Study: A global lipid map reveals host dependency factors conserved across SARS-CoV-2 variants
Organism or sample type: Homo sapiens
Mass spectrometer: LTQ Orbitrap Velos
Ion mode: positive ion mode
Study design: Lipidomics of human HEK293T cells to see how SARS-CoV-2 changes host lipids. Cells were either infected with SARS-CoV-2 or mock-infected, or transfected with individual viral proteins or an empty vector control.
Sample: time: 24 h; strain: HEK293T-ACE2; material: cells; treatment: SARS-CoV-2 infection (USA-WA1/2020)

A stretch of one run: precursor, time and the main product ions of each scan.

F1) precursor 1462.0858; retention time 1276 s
'577.551': 69.4
'603.575': 100.0
'717.032': 3.7
'718.418': 44.9
'742.519': 2.5
'743.396': 8.6
'744.473': 62.9
'745.185': 1.4

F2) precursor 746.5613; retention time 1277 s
'95.086': 2.4
'97.101': 1.8
'109.102': 2.3
'125.000': 1.3
'135.117': 1.7
'149.133': 1.1
'184.074': 94.4
'185.078': 10.3
'186.078': 2.3
'247.244': 1.5
'248.247': 1.3
'265.254': 3.7
'266.257': 4.2
'267.261': 2.1
'280.300': 2.4
'308.297': 1.2
'309.299': 1.7
'339.292': 1.3
'340.295': 2.4
'603.538': 8.7
'604.540': 14.5
'605.544': 100.0

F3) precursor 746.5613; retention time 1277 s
'184.048': 6.1
'603.547': 11.0
'604.578': 28.5
'605.552': 100.0
'727.701': 1.7
'728.729': 1.4

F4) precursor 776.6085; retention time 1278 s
'184.000': 100.0
'185.034': 28.5
'186.009': 9.3
'266.284': 4.5
'364.228': 66.9
'387.276': 11.7
'390.350': 23.2
'413.282': 39.2
'418.333': 4.2
'494.359': 1.2
'718.430': 3.1
'758.687': 17.8

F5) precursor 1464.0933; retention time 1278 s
'530.107': 1.0
'576.640': 3.9
'577.588': 61.4
'578.537': 87.9
'579.557': 32.8
'603.551': 87.0
'604.523': 100.0
'605.594': 62.9
'717.233': 5.2
'718.380': 35.8
'719.511': 49.0
'720.586': 26.1
'743.183': 4.2
'744.388': 55.2
'745.487': 85.2
'746.498': 54.6
'1162.108': 1.3
'1322.009': 4.2
'1331.222': 1.9
'1389.054': 1.8

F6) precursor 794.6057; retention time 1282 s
'184.013': 100.0
'367.367': 1.1
'480.404': 2.5
'554.466': 12.6
'614.606': 1.5
'653.563': 67.2

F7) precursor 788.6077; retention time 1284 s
'184.018': 100.0
'185.032': 29.9
'185.996': 12.5
'524.441': 1.2
'728.959': 1.1
'770.533': 3.9

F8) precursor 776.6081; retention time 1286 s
'184.043': 100.0
'185.061': 24.3
'186.044': 9.3
'343.326': 1.2
'364.352': 5.3
'385.303': 2.1
'387.344': 5.0
'390.330': 14.0
'392.381': 6.8
'413.398': 2.9
'418.315': 1.0
'732.839': 1.0
'733.494': 2.8
'758.570': 4.7

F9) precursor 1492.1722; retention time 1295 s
'478.365': 1.2
'717.609': 5.6
'718.562': 82.2
'719.494': 1.1
'732.538': 10.4
'744.156': 1.4
'744.767': 5.2
'747.713': 1.1
'748.627': 5.3
'758.625': 1.2
'772.933': 1.4
'774.544': 100.0
'775.433': 1.5
'788.612': 13.1
'859.607': 1.1
'901.594': 4.5
'956.984': 1.5
'957.641': 7.8
'1432.903': 5.0

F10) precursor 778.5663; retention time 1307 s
'184.094': 1.4
'185.096': 1.2
'292.277': 2.6
'294.294': 2.3
'295.262': 4.1
'385.282': 19.1
'386.309': 36.9
'387.282': 26.3
'389.337': 32.2
'390.294': 68.7
'391.730': 3.6
'392.391': 70.2
'393.351': 100.0
'394.313': 54.5
'637.548': 4.2
'735.532': 2.7
'758.606': 1.2
'760.609': 41.2

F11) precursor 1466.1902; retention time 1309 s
'718.604': 2.4
'720.533': 100.0
'721.557': 10.2
'722.657': 1.5
'734.544': 14.7
'744.599': 7.9
'745.820': 16.3
'746.626': 90.6
'747.666': 2.2
'758.680': 1.4
'759.867': 3.6
'760.653': 12.6
'805.710': 1.3
'870.708': 1.2
'903.579': 6.6
'928.012': 1.7
'928.849': 3.2
'929.687': 5.8
'1406.198': 3.2
'1407.141': 6.6

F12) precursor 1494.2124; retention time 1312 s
'746.618': 100.0
'747.640': 92.4
'748.631': 15.6
'760.615': 14.3
'761.652': 15.7
'762.650': 2.1
'831.802': 1.0
'832.714': 1.3
'929.639': 8.2
'930.681': 9.3
'931.794': 1.6
'1433.522': 1.0
'1434.195': 4.7
'1435.223': 2.1
